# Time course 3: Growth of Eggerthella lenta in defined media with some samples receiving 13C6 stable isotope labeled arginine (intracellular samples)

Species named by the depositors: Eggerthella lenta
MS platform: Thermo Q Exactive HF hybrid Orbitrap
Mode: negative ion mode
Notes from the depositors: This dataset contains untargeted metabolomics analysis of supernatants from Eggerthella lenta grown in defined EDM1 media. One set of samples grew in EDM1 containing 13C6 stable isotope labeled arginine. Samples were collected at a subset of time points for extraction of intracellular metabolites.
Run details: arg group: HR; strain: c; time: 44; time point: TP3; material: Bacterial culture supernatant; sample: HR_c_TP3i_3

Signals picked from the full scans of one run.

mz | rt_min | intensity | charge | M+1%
248.887 | 1.30 | 3.4e4 | - | -
342.897 | 1.30 | 3.0e4 | - | -
118.927 | 1.30 | 3.0e4 | - | -
350.889 | 1.30 | 2.6e4 | - | -
182.989 | 1.30 | 1.7e4 | - | -
413.852 | 1.31 | 4.0e4 | - | -
157.051 | 1.31 | 3.8e4 | - | -
371.901 | 1.31 | 3.4e4 | - | -
411.894 | 1.32 | 3.3e4 | - | -
210.917 | 1.32 | 2.8e4 | - | -
187.134 | 1.32 | 1.9e4 | - | -
401.886 | 1.33 | 1.4e5 | - | -
398.887 | 1.33 | 1.1e5 | - | -
112.648 | 1.33 | 9.5e4 | - | -
530.866 | 1.33 | 7.6e4 | - | -
403.884 | 1.33 | 7.2e4 | - | -
213.911 | 1.33 | 6.0e4 | - | -
507.876 | 1.33 | 5.8e4 | - | -
347.889 | 1.33 | 4.3e4 | - | -
320.904 | 1.33 | 1.8e4 | - | -
356.169 | 1.34 | 1.1e5 | - | -
288.900 | 1.34 | 1.1e5 | - | -
392.896 | 1.34 | 9.3e4 | - | -
429.860 | 1.34 | 7.7e4 | 1 | 33
264.935 | 1.34 | 7.6e4 | - | -
154.974 | 1.34 | 7.3e4 | - | -
439.889 | 1.34 | 7.3e4 | - | -
328.904 | 1.34 | 4.2e4 | - | -
307.907 | 1.34 | 3.6e4 | - | -
275.824 | 1.34 | 3.4e4 | - | -
479.869 | 1.34 | 3.3e4 | - | -
435.893 | 1.34 | 2.9e4 | - | -
403.928 | 1.34 | 2.7e4 | - | -
280.898 | 1.34 | 2.6e4 | - | -
384.936 | 1.34 | 2.5e4 | - | -
238.858 | 1.36 | 1.0e5 | - | -
411.855 | 1.36 | 1.0e5 | - | -
351.844 | 1.36 | 9.2e4 | - | -
92.007 | 1.36 | 8.7e4 | - | -
156.067 | 1.36 | 7.3e4 | - | -
